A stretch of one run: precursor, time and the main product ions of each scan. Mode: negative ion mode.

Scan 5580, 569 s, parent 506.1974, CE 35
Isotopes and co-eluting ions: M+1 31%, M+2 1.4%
S, 33-100%:
100.933 130.944

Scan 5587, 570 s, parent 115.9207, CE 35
S, 33-100%:
99.925 115.920

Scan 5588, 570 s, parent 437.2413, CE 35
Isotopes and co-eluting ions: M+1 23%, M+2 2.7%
S, 33-100%:
61.988
W, 0-8%:
191.068

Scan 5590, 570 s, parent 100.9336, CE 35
S, 33-100%:
55.735 59.704 62.090 69.270 83.051 100.933

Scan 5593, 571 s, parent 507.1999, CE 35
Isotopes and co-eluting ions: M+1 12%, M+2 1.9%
S, 33-100%:
100.933 101.933 130.943
M, 8-33%:
131.943
W, 0-8%:
279.232

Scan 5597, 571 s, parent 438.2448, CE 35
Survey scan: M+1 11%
S, 33-100%:
61.988
W, 0-8%:
62.985

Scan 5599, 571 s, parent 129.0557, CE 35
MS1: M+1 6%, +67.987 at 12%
S, 33-100%:
98.939
M, 8-33%:
97.931
W, 0-8%:
113.925 129.055

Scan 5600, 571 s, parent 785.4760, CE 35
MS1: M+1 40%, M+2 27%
S, 33-100%:
410.220
M, 8-33%:
374.243

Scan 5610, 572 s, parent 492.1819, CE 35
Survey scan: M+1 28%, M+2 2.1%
S, 33-100%:
116.928
W, 0-8%:
99.925

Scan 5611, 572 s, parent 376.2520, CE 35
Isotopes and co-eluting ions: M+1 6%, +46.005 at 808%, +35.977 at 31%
S, 33-100%:
376.249
M, 8-33%:
330.047
W, 0-8%:
96.992 105.017 153.983 155.014 175.020 212.006 232.012 310.041

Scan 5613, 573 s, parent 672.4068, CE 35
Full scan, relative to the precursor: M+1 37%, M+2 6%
S, 33-100%:
297.152
W, 0-8%:
183.011

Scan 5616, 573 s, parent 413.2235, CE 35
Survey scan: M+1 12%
S, 33-100%:
131.027 145.007 177.967 214.907 261.970 330.820 341.210 375.249 413.225

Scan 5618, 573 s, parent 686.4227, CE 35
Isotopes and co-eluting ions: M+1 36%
S, 33-100%:
311.167
W, 0-8%:
183.011

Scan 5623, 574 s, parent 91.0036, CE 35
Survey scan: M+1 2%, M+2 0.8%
S, 33-100%:
51.441 52.785

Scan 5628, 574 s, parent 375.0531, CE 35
S, 33-100%:
329.046
M, 8-33%:
96.992 105.017 152.984 155.014 175.020 211.006 231.011 232.108 309.039

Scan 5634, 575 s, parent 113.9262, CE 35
S, 33-100%:
97.931 113.926
M, 8-33%:
77.448 82.740 91.997

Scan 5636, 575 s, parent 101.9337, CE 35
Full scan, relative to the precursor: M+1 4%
S, 33-100%:
58.464 100.269

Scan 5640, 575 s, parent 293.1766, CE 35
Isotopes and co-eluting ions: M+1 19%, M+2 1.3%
S, 33-100%:
220.146 221.154 236.104
W, 0-8%:
177.091 192.115 205.123 293.175

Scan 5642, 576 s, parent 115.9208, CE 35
S, 33-100%:
99.925 115.920
W, 0-8%:
83.930

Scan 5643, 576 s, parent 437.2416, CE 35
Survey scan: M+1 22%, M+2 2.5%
S, 33-100%:
61.988
M, 8-33%:
152.995
W, 0-8%:
78.958 116.928 169.086 311.167

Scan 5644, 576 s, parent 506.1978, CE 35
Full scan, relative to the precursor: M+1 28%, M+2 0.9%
S, 33-100%:
100.933 130.943
W, 0-8%:
309.279

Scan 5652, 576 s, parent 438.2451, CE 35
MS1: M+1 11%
S, 33-100%:
61.988 100.933
M, 8-33%:
78.958 99.925 116.928 120.012 144.922 145.930 152.995 393.099

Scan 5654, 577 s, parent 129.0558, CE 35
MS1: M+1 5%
S, 33-100%:
98.939
M, 8-33%:
97.931 129.055
W, 0-8%:
81.936 101.979 113.925

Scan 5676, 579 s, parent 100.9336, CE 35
S, 33-100%:
87.196 92.970 100.933

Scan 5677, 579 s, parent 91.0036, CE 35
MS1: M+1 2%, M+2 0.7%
S, 33-100%:
50.717 56.651 65.920 81.253 83.577

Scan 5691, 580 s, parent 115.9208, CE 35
S, 33-100%:
99.925 115.920

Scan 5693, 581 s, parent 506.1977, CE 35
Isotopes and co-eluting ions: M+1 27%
S, 33-100%:
100.933 130.943
M, 8-33%:
309.279

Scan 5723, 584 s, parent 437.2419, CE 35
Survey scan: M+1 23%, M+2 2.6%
S, 33-100%:
61.988 152.995
M, 8-33%:
78.958 116.928 277.179 278.183 279.186 311.167 391.283
W, 0-8%:
148.811

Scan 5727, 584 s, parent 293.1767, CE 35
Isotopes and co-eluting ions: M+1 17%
S, 33-100%:
220.146 221.154 236.104
M, 8-33%:
192.115 193.159 293.176
W, 0-8%:
96.960 177.091 205.123 249.185

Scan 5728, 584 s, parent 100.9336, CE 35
S, 33-100%:
68.880 76.937 100.933

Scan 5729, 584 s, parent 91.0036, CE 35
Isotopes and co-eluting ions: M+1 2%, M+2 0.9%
S, 33-100%:
50.927 50.928 64.324 71.296 74.608 74.877 79.158 86.338

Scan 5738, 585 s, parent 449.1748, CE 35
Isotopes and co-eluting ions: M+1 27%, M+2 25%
S, 33-100%:
281.247
M, 8-33%:
78.958 116.928 167.011 297.151 313.237 341.208 381.262 403.248 405.171

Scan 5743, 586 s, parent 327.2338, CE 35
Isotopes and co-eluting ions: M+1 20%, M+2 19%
S, 33-100%:
283.242 327.234
M, 8-33%:
102.948 116.928 146.938 183.011 185.007 227.164 229.195 299.258

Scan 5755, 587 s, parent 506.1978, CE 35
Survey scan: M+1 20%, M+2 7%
S, 33-100%:
100.933 130.943
M, 8-33%:
309.279

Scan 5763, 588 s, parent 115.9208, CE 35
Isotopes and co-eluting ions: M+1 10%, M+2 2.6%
S, 33-100%:
99.925 115.920
W, 0-8%:
83.930

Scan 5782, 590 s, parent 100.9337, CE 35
S, 33-100%:
56.734 57.433 75.473 90.286 95.780

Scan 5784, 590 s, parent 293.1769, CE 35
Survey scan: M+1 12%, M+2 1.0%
S, 33-100%:
220.146 221.154 236.104
M, 8-33%:
96.960 192.114 193.159 293.177
W, 0-8%:
177.091 205.122 261.149

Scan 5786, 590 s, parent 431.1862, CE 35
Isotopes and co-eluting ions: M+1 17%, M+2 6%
S, 33-100%:
355.166 385.177 431.182
M, 8-33%:
78.958 104.953 128.877 149.000 242.220 363.186 395.242

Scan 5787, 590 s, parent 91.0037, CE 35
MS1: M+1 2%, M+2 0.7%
S, 33-100%:
51.753 56.746 57.126 62.383 62.502 66.691

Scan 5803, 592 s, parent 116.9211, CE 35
S, 33-100%:
99.925
M, 8-33%:
100.925

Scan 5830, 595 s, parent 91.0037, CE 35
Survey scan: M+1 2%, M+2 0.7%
S, 33-100%:
51.190 55.125 56.178 68.959 69.093 74.793

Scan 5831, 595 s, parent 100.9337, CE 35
S, 33-100%:
50.804 57.949 66.892 90.528 95.338 100.933

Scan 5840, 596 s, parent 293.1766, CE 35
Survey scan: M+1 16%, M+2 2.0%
S, 33-100%:
193.159 220.146 221.154 236.104 293.177
M, 8-33%:
96.959 136.088 192.115 249.185
W, 0-8%:
79.957

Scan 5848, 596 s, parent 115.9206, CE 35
S, 33-100%:
99.925 115.920
W, 0-8%:
83.930

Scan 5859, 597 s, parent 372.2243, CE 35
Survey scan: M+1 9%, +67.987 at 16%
S, 33-100%:
304.235
M, 8-33%:
260.245 372.222
W, 0-8%:
99.081 127.076 145.086 206.199 303.231 304.215

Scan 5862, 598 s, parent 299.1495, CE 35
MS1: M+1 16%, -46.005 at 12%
S, 33-100%:
185.007
M, 8-33%:
183.011 184.015 185.016 186.015
W, 0-8%:
171.999 199.023 231.934 237.029 255.022

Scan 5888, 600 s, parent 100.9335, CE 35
S, 33-100%:
50.665 50.679 62.486 63.257 63.872 69.052 86.829 93.732 93.735 100.933

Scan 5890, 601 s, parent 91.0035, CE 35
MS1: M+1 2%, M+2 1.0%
S, 33-100%:
63.328 76.032 79.157 83.137

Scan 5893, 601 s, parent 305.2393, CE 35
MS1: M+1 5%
S, 33-100%:
305.238
M, 8-33%:
96.959 261.249
W, 0-8%:
219.775 261.185 299.807

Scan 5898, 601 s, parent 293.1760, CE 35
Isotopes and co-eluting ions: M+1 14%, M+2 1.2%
S, 33-100%:
220.146 221.154 233.102 236.104 293.177
M, 8-33%:
96.959 251.113
W, 0-8%:
192.115 193.158 249.185

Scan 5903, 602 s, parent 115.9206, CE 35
S, 33-100%:
99.925 115.920
W, 0-8%:
83.930

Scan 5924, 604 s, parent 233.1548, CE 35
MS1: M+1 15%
S, 33-100%:
233.154
W, 0-8%:
217.122

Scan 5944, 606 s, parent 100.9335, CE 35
S, 33-100%:
53.209 67.294 75.314 80.400 82.816 83.648 100.933

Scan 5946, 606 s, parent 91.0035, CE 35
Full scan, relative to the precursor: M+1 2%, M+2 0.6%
S, 33-100%:
63.234 68.743 72.386 74.155

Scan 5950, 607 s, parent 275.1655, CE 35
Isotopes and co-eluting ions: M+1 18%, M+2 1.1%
S, 33-100%:
79.957 231.174 275.165
W, 0-8%:
72.014 80.965 106.105 119.988 161.893

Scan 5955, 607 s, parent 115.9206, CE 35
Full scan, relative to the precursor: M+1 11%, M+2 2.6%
S, 33-100%:
99.925 115.920
W, 0-8%:
83.930

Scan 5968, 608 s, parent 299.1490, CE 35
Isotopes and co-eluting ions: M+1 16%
S, 33-100%:
185.007 299.145
W, 0-8%:
183.011 184.015 185.016 186.015 199.023 237.029 237.219 255.022

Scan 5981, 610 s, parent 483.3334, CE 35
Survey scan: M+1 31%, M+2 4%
S, 33-100%:
255.232
M, 8-33%:
152.995 483.332
W, 0-8%:
75.008 78.958 181.159 227.031 403.283 451.351

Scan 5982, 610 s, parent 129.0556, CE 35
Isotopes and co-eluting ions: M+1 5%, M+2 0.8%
S, 33-100%:
98.939
W, 0-8%:
81.936 97.931 129.055

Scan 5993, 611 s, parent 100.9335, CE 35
S, 33-100%:
53.923 81.999 82.919 86.925 97.059 100.933

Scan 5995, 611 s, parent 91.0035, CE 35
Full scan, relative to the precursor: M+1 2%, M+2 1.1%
S, 33-100%:
52.146 52.577 60.301 66.508 71.948

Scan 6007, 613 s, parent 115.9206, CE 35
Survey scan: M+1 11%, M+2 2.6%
S, 33-100%:
99.925 115.920
W, 0-8%:
83.930

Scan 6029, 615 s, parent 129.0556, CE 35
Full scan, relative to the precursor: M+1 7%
S, 33-100%:
98.939
W, 0-8%:
81.936 97.931 113.925 129.055

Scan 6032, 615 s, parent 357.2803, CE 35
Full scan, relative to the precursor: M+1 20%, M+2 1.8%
S, 33-100%:
357.279
M, 8-33%:
297.151 313.289
W, 0-8%:
147.820 164.101 199.910 253.268 311.220 315.225 338.150

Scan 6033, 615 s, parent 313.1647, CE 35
S, 33-100%:
185.007 269.002 313.164
M, 8-33%:
159.972 183.011 184.015
W, 0-8%:
91.022 185.016 186.015 241.007

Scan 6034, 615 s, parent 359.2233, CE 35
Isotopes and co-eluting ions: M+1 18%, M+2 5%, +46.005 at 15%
S, 33-100%:
159.972 269.002 270.009 284.025
M, 8-33%:
91.022 190.099 247.169 312.991 315.042
W, 0-8%:
312.970

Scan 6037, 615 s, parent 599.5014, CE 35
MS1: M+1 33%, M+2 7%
S, 33-100%:
61.988 152.995 283.263
M, 8-33%:
78.958 241.011 315.047
W, 0-8%:
89.024 96.969 419.256 543.295

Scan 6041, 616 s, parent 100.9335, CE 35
S, 33-100%:
76.899 84.993 94.976 100.933

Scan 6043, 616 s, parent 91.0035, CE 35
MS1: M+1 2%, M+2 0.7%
S, 33-100%:
52.805 58.716 67.857 70.599 72.398 74.878

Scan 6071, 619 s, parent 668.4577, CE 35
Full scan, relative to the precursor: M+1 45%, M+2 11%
S, 33-100%:
100.933 130.943

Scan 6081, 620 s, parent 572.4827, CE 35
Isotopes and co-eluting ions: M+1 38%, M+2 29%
S, 33-100%:
61.988 152.995 572.479
M, 8-33%:
78.958 100.933 255.232 256.235 315.048 485.264 526.481

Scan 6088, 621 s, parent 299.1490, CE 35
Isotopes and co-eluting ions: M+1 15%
S, 33-100%:
185.007 299.145
M, 8-33%:
184.014 185.016
W, 0-8%:
148.807 183.011 186.015 237.030 255.022 281.211

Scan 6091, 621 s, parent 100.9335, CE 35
S, 33-100%:
53.718 58.412 63.984 72.256 74.360 78.172 89.618 90.532 100.933

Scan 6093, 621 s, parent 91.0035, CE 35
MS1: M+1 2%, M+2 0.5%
S, 33-100%:
53.061 57.081 61.942 63.036 65.986 72.966 73.044 76.072 79.012 81.058

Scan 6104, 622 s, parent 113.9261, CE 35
S, 33-100%:
97.931 113.926
M, 8-33%:
50.664 54.466 81.695

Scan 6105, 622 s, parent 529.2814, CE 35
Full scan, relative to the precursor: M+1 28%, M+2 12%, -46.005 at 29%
S, 33-100%:
78.959 96.959 100.933 116.928 325.183 449.308
M, 8-33%:
74.024 148.812 197.117 301.215

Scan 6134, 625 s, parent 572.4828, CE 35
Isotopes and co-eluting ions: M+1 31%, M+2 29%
S, 33-100%:
61.988 152.995 572.479
M, 8-33%:
78.958 241.011 255.232 256.235 260.243 485.264 504.304

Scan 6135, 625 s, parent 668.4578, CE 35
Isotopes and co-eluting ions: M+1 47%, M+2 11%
S, 33-100%:
100.933 130.943

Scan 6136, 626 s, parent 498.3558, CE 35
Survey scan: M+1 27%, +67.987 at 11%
S, 33-100%:
301.216
M, 8-33%:
61.988 257.226 452.344
W, 0-8%:
78.958 140.011 152.995 196.037 214.048 498.348

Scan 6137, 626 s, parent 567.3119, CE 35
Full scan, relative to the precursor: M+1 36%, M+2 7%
S, 33-100%:
100.933 130.943
W, 0-8%:
281.248 282.251 295.227 507.326

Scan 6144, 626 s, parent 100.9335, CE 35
S, 33-100%:
57.902 60.015 62.943 83.917 99.038

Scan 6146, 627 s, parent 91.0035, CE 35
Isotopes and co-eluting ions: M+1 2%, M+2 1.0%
S, 33-100%:
52.932 53.812 57.382 67.006

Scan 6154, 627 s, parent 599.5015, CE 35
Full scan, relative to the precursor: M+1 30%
S, 33-100%:
61.988 152.995 283.263
M, 8-33%:
78.958 241.011 315.048
W, 0-8%:
89.024 100.933 221.117 277.181

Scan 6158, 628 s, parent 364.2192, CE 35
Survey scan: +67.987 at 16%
S, 33-100%:
296.230
M, 8-33%:
60.083 95.037 148.810 148.819 183.931 221.154 304.103 318.212 346.245

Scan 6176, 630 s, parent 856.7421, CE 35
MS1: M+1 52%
S, 33-100%:
319.226
M, 8-33%:
175.148 219.138 257.226 301.216
W, 0-8%:
113.097 121.102 203.180

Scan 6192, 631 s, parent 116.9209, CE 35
S, 33-100%:
99.925
M, 8-33%:
100.925

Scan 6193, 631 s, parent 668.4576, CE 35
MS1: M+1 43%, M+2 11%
S, 33-100%:
100.933 130.943

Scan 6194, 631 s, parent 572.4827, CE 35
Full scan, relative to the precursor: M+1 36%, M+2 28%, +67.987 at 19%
S, 33-100%:
61.988 152.995 256.235 572.479
M, 8-33%:
78.958 148.816 241.011 242.014 255.232 485.264

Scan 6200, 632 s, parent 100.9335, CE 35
S, 33-100%:
50.609 54.531 66.427 81.969 83.825 90.184 91.718 100.933

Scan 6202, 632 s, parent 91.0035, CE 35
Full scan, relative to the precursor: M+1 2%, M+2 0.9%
S, 33-100%:
55.451 75.000 77.764

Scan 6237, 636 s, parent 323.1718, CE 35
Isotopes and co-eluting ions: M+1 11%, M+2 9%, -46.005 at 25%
S, 33-100%:
277.164 305.238 323.167
M, 8-33%:
78.958 222.157 223.160 233.102
W, 0-8%:
96.959 96.969 116.928

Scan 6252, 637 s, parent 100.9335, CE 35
S, 33-100%:
53.188 73.436 73.812 79.599 85.205 100.933

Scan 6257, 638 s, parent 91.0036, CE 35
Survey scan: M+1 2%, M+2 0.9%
S, 33-100%:
56.939 59.868 64.367 69.703 80.486

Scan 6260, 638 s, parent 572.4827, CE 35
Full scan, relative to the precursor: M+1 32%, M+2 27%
S, 33-100%:
61.988 152.995 572.479
M, 8-33%:
78.958 241.010 255.232 256.235 485.265
W, 0-8%:
141.153 457.854

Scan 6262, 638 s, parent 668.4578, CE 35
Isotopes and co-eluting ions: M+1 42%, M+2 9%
S, 33-100%:
100.933 130.943

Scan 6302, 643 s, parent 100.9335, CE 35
S, 33-100%:
53.116 56.641 56.973 58.413 58.934 59.612 77.418 81.470 90.400 100.933

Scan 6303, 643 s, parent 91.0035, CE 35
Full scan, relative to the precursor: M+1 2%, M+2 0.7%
S, 33-100%:
63.770 79.144

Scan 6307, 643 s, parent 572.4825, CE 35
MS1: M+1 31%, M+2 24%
S, 33-100%:
152.995 572.479
M, 8-33%:
61.988 255.231 256.234
W, 0-8%:
78.958 140.011 241.011 485.263 522.353

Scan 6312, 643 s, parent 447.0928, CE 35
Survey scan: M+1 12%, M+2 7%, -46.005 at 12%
S, 33-100%:
279.232 311.167 329.046
M, 8-33%:
96.992 105.017 108.995 155.014 175.020 311.035 401.084

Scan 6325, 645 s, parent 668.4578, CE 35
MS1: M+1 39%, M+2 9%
S, 33-100%:
100.933 130.943

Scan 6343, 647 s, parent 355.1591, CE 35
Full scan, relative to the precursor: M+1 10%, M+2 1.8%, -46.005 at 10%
S, 33-100%:
116.928 355.157
M, 8-33%:
84.938 99.925 100.933 311.167
W, 0-8%:
293.157 297.152 309.315 327.289

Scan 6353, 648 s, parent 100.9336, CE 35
S, 33-100%:
56.583 57.992 63.808 64.234 66.209 73.661 79.133 81.805 100.933

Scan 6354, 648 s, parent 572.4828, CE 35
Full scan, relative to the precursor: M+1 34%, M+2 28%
S, 33-100%:
152.995 572.479
M, 8-33%:
61.988 78.958 255.232 256.234 485.264
W, 0-8%:
241.010 281.858 321.076

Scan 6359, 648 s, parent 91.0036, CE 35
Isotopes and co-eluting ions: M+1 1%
S, 33-100%:
57.102 58.691 67.097 78.664

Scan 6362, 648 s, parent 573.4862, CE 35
S, 33-100%:
152.995 573.486
M, 8-33%:
89.024 90.034 96.959 116.088 244.782 294.021

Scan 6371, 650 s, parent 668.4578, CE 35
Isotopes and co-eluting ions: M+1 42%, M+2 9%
S, 33-100%:
100.933 130.943

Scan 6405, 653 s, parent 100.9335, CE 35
S, 33-100%:
55.625 61.234 71.870 83.930 100.933

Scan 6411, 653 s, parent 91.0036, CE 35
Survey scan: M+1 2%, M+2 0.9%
S, 33-100%:
52.512 59.585 61.168 65.407 78.677 83.877

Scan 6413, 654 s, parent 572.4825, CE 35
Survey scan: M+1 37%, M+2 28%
S, 33-100%:
572.479
M, 8-33%:
61.988 135.030 152.995
W, 0-8%:
103.082 255.233 256.235 278.146 485.265 496.656

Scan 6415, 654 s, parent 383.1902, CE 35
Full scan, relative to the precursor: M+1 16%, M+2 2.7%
S, 33-100%:
116.928 383.188
M, 8-33%:
84.938 99.925 100.933
W, 0-8%:
253.253 299.258 321.188 337.347 339.198

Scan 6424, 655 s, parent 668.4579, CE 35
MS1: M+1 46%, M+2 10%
S, 33-100%:
100.933 130.943
W, 0-8%:
101.933

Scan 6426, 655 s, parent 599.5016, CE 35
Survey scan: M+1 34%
S, 33-100%:
61.988 299.258
M, 8-33%:
340.284 341.288 553.501
W, 0-8%:
84.045 152.995 225.221 237.222 283.263

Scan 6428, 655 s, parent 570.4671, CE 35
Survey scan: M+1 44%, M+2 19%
S, 33-100%:
305.247 502.292 524.495 570.464
M, 8-33%:
152.995 281.267 392.235
W, 0-8%:
78.958 280.263 282.270

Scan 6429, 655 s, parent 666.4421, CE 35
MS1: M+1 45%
S, 33-100%:
100.933 130.943
M, 8-33%:
98.939
W, 0-8%:
128.949 383.188

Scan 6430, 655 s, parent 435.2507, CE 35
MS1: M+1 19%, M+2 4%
S, 33-100%:
277.180 299.258
M, 8-33%:
78.958 110.985 112.985 152.995 367.245 435.247
W, 0-8%:
205.159 233.190

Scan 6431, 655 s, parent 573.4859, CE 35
S, 33-100%:
573.488
M, 8-33%:
61.988 78.958 96.959 100.933 130.943 152.995 188.123 210.765 295.227

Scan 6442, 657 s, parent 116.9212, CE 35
S, 33-100%:
99.925
M, 8-33%:
100.925 116.921

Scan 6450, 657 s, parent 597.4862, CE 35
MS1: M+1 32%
S, 33-100%:
61.988
M, 8-33%:
297.151
W, 0-8%:
152.995 241.011 281.248 299.257 551.484

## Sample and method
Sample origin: Homo sapiens
Instrument: Thermo Fusion Tribrid Orbitrap
Study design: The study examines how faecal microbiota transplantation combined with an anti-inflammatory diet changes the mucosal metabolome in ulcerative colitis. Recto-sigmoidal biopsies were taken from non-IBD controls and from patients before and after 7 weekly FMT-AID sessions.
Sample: clinical group: ulcerative colitis; material: colon biopsy; treatment: before FMT-AID; factor: Pre-FMT; sample source: Biopsy
Data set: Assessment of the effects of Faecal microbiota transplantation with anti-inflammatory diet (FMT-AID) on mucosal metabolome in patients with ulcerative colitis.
